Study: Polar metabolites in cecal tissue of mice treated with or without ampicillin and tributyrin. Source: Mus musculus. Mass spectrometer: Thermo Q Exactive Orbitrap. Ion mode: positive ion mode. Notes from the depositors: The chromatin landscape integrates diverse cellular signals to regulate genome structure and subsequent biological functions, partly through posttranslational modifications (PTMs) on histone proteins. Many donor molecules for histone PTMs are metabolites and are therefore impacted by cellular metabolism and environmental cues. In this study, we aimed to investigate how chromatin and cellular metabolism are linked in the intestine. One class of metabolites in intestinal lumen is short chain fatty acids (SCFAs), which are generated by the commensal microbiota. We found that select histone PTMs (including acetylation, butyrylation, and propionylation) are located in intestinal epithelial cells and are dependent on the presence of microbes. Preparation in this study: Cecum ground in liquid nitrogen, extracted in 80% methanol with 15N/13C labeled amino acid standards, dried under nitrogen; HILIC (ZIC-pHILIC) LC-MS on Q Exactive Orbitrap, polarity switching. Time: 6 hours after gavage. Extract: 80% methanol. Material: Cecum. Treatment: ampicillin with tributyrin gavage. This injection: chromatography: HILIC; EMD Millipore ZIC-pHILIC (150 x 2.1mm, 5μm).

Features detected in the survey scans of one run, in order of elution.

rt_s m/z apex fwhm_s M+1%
879 323.145 1.7e5 16 -
879 97.028 1.4e5 13 -
879 320.091 1.2e5 15 -
879 254.019 1.0e5 9 -
879 427.151 9.5e4 13 -
879 230.125 8.2e4 33 -
879 195.088 7.7e4 46 -
879 235.634 7.3e4 15 -
879 692.129 2.0e5 16 26
879 669.115 1.7e5 11 57
879 868.160 1.4e5 14 36
880 259.092 8.3e5 18 12
880 417.187 4.0e5 15 19
880 288.228 3.9e5 18 -
880 246.145 2.9e5 16 -
880 280.139 2.8e5 16 -
880 145.119 2.7e5 16 -
880 151.035 2.1e5 61 -
880 106.086 1.9e5 32 -
880 431.119 1.5e5 16 -
880 333.570 1.5e5 9 -
880 132.065 1.3e5 59 -
880 178.071 1.2e5 14 -
880 58.065 1.2e5 11 -
880 320.037 1.2e5 20 -
880 173.021 9.8e4 16 -
880 428.036 9.8e4 13 -
880 107.047 9.4e4 18 -
880 246.061 8.5e4 16 -
880 183.086 8.3e4 16 -
880 352.160 8.3e4 15 -
880 277.199 7.4e4 35 -
880 338.156 7.3e4 18 -
880 391.159 6.9e4 13 -
881 690.113 5.4e5 16 23
881 448.166 3.6e5 20 16
881 524.058 3.2e5 13 15
881 444.083 2.3e5 13 36
881 668.109 1.7e5 11 68
881 478.214 1.2e5 28 -
